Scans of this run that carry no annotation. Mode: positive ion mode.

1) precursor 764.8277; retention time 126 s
[280.9654, 3],[282.9639, 3],[391.9103, 42],[392.9138, 5],[393.9079, 100],[394.9115, 11],[395.9061, 40],[396.9101, 4]

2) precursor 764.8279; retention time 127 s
[280.9653, 3],[282.9642, 3],[391.9100, 42],[392.9142, 5],[393.9082, 100],[394.9114, 11],[395.9062, 39],[396.9095, 3]

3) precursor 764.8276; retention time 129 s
[280.9660, 3],[282.9633, 3],[391.9104, 41],[392.9137, 5],[393.9085, 100],[394.9122, 10],[395.9070, 36],[396.9098, 4]

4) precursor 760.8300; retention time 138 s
[280.9651, 5],[294.8777, 3],[337.9021, 5],[339.8998, 12],[341.8973, 6],[391.9098, 98],[392.9132, 9],[393.9078, 100],[394.9115, 8],[395.9062, 15]

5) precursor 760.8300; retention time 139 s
[243.9541, 3],[280.9653, 5],[337.9019, 4],[339.8997, 12],[341.8979, 6],[391.9101, 100],[392.9133, 9],[393.9081, 94],[394.9108, 8],[395.9060, 14]

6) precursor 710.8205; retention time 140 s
[214.9698, 24],[216.9678, 26],[241.9573, 53],[243.9552, 49],[292.8806, 20],[294.8784, 46],[296.8769, 18],[337.9025, 39],[339.9002, 100],[341.8983, 39]

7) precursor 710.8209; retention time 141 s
[214.9702, 22],[216.9680, 23],[241.9571, 50],[243.9553, 53],[292.8809, 16],[294.8789, 41],[296.8766, 19],[337.9024, 41],[339.9003, 100],[341.8984, 41]

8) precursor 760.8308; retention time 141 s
[280.9664, 4],[294.8786, 3],[337.9026, 6],[339.9005, 15],[341.8985, 8],[391.9106, 100],[392.9139, 9],[393.9088, 98],[394.9120, 8],[395.9068, 15]

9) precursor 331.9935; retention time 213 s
[197.9672, 100],[276.8857, 83]

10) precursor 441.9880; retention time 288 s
[102.0551, 17],[117.0786, 5],[319.9666, 8],[321.9650, 5],[364.9850, 7],[411.0304, 11],[413.0270, 5],[439.9153, 6],[439.9886, 100],[441.9866, 59]

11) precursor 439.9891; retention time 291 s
[102.0548, 19],[117.0783, 4],[124.0871, 3],[394.9242, 6],[421.8893, 4],[437.2372, 3],[437.9906, 47],[439.9884, 100]

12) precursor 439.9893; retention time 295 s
[102.0553, 17],[117.0781, 4],[122.0718, 2],[130.0862, 2],[268.9802, 2],[270.9778, 2],[280.8647, 2],[394.9248, 5],[437.9904, 45],[439.9886, 100]

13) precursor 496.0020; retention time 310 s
[112.0752, 18],[129.1018, 10],[171.1234, 100],[172.1261, 8],[200.9536, 4],[227.9413, 4],[280.8627, 4],[325.8834, 4],[494.0026, 30],[496.0007, 66]

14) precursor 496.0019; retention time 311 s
[112.0758, 16],[129.1018, 9],[144.0653, 4],[167.0920, 3],[171.1234, 100],[172.1265, 7],[229.9388, 4],[325.8833, 4],[494.0027, 29],[496.0006, 64]

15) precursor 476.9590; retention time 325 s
[95.0609, 100],[96.0642, 6],[112.0873, 34],[138.0665, 52],[165.0773, 12],[292.8818, 8],[294.8799, 18],[296.8779, 8],[474.9627, 22],[476.9608, 53]

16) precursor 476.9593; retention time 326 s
[95.0610, 100],[96.0642, 6],[112.0875, 35],[138.0667, 54],[165.0777, 12],[292.8819, 8],[294.8801, 18],[296.8783, 8],[474.9636, 21],[476.9610, 52]

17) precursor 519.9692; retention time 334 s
[84.0564, 12],[110.0351, 10],[110.0715, 16],[122.0715, 46],[138.0663, 100],[181.0725, 45],[183.0879, 14],[501.9709, 8],[503.9712, 13],[519.9689, 18]

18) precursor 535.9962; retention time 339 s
[80.0500, 8],[110.0717, 12],[122.0715, 100],[124.0511, 8],[136.0873, 8],[152.0824, 9],[501.9735, 15],[503.9720, 30],[505.9705, 15],[535.9960, 7]

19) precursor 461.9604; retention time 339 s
[83.0613, 2],[95.0611, 7],[98.0717, 4],[110.0716, 100],[111.0753, 5],[112.0873, 6],[138.0659, 3],[153.0773, 7],[459.9632, 15],[461.9604, 41]

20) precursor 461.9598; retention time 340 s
[95.0612, 6],[98.0723, 3],[110.0719, 100],[111.0752, 7],[112.0878, 4],[138.0661, 3],[153.0776, 6],[458.9009, 2],[459.9652, 17],[461.9632, 41]

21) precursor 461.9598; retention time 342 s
[98.0720, 4],[110.0723, 100],[111.0749, 5],[127.0993, 2],[153.0785, 7],[458.9044, 3],[459.9659, 17],[461.9637, 45]

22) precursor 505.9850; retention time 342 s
[96.0567, 22],[97.0646, 11],[110.0725, 32],[122.0725, 30],[124.0515, 12],[124.0880, 100],[141.1149, 13],[167.0941, 76],[503.9913, 34],[505.9907, 76]

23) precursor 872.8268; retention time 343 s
[319.9133, 18],[331.9133, 15],[390.9326, 48],[392.9305, 100],[393.9337, 12],[394.9284, 41],[434.9226, 39],[436.9205, 90],[437.9237, 13],[438.9186, 37]

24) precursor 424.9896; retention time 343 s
[72.0820, 8],[88.0404, 6],[116.0719, 13],[122.0719, 5],[126.1033, 3],[278.8856, 4],[292.8843, 3],[294.8819, 6],[422.9949, 43],[424.9931, 100]

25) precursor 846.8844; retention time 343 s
[116.0721, 16],[365.9187, 3],[392.9279, 3],[408.9797, 46],[409.9843, 7],[410.9776, 100],[411.9268, 4],[411.9810, 14],[412.9760, 36],[413.9788, 5]

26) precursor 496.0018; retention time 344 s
[72.0822, 5],[98.0616, 24],[102.0564, 5],[115.0882, 5],[157.1102, 33],[200.1165, 9],[292.8844, 5],[294.8823, 10],[494.0096, 44],[496.0078, 100]

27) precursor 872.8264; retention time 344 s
[319.9144, 20],[331.9145, 16],[390.9339, 46],[392.9316, 100],[393.9354, 13],[394.9297, 40],[434.9242, 39],[436.9221, 93],[437.9257, 13],[438.9203, 36]

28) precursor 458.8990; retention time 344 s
[98.0724, 5],[110.0726, 100],[111.0758, 3],[127.0995, 3],[153.0786, 4],[184.0756, 3],[394.9287, 3],[456.0050, 4],[456.9065, 5],[458.9048, 13]

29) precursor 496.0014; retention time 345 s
[72.0827, 13],[98.0623, 59],[114.1053, 12],[115.0892, 10],[157.1116, 78],[200.1186, 22],[292.8870, 13],[294.8850, 27],[296.8833, 12],[494.0143, 100]

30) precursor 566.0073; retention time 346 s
[100.0528, 14],[134.0740, 19],[150.0692, 16],[152.0850, 100],[154.0645, 12],[195.0918, 45],[197.0710, 18],[531.9936, 26],[533.9918, 50],[535.9902, 23]

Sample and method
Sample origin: Aplysina (sponge)
Sample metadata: material: frozen sponge tissue; method: C18 reversed phase, positive ESI, Bruker ImpactII Qq-TOF; extract: dichloromethane-methanol (1:1)
Project: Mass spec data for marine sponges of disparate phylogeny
